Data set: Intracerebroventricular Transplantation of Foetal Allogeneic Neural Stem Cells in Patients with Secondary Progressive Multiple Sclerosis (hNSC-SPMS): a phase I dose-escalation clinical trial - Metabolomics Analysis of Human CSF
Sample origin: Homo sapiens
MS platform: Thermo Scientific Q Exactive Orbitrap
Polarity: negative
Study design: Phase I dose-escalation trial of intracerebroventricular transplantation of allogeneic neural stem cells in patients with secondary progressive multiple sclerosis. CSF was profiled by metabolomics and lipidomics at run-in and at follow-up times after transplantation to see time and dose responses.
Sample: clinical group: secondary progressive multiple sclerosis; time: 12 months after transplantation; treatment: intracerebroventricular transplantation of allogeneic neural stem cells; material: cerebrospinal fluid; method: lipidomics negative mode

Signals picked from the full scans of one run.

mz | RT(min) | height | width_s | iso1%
242.0609 | 4.82 | 1.1e4 | 5 | -
411.0244 | 4.82 | 9.6e3 | 11 | -
377.0040 | 4.82 | 8.3e3 | 6 | -
179.0559 | 4.82 | 7.4e3 | 15 | -
158.1258 | 4.82 | 7.2e3 | 8 | -
175.1332 | 4.82 | 6.7e3 | 3 | -
387.0979 | 4.83 | 1.8e4 | 9 | -
352.9822 | 4.83 | 8.7e3 | 7 | -
247.0541 | 4.83 | 7.9e3 | 8 | -
249.1246 | 4.83 | 7.7e3 | 6 | -
227.0289 | 4.83 | 7.5e3 | 10 | -
301.0060 | 4.83 | 7.3e3 | 7 | -
376.9069 | 4.83 | 7.0e3 | 11 | -
222.1136 | 4.83 | 6.7e3 | 6 | -
262.2029 | 4.83 | 5.0e3 | 3 | -
417.3228 | 4.84 | 7.4e4 | 8 | -
449.0984 | 4.84 | 1.8e4 | 13 | -
283.2283 | 4.84 | 8.4e3 | 10 | -
433.3175 | 4.84 | 8.0e3 | 4 | -
179.1183 | 4.84 | 7.4e3 | 6 | -
184.1337 | 4.84 | 6.6e3 | 5 | -
361.2601 | 4.84 | 1.1e4 | 8 | -
264.1820 | 4.84 | 9.2e3 | 12 | -
316.0578 | 4.85 | 7.8e3 | 7 | -
505.0517 | 4.85 | 6.8e3 | 6 | -
141.0911 | 4.85 | 5.4e3 | 4 | -
163.0605 | 4.86 | 8.0e3 | 4 | -
172.1416 | 4.86 | 7.8e3 | 13 | -
263.0128 | 4.86 | 7.5e3 | 2 | -
257.1760 | 4.86 | 7.2e3 | 8 | -
267.1970 | 4.86 | 6.8e3 | 4 | -
212.0927 | 4.86 | 6.2e3 | 2 | -
368.9769 | 4.86 | 5.8e3 | 5 | -
434.9488 | 4.86 | 8.6e3 | 12 | -
331.9593 | 4.86 | 6.8e3 | 7 | -
525.1328 | 4.87 | 8.5e3 | 6 | -
165.0185 | 4.87 | 5.8e3 | 5 | -
174.9333 | 4.87 | 5.8e3 | 8 | -
181.0612 | 4.89 | 7.0e3 | 4 | -
270.8602 | 4.89 | 9.8e3 | 7 | -
157.0347 | 4.89 | 7.5e3 | 5 | -
196.9015 | 4.90 | 9.3e3 | 11 | -
254.2207 | 4.90 | 8.0e3 | 7 | -
201.8585 | 4.90 | 7.2e3 | 5 | -
359.0480 | 4.90 | 6.7e3 | 2 | -
334.8968 | 4.91 | 6.4e3 | 3 | -
285.2075 | 4.91 | 6.1e3 | 4 | -
135.8936 | 4.91 | 5.8e3 | 5 | -
240.1240 | 4.92 | 7.2e3 | 3 | -
313.1776 | 4.92 | 6.4e3 | 3 | -
302.9169 | 4.92 | 5.3e3 | 4 | -
146.0237 | 4.93 | 8.6e3 | 14 | -
205.0066 | 4.94 | 6.5e3 | 5 | -
178.0614 | 4.94 | 6.2e3 | 4 | -
282.9580 | 4.94 | 7.3e3 | 7 | -
298.1775 | 4.95 | 7.0e3 | 4 | -
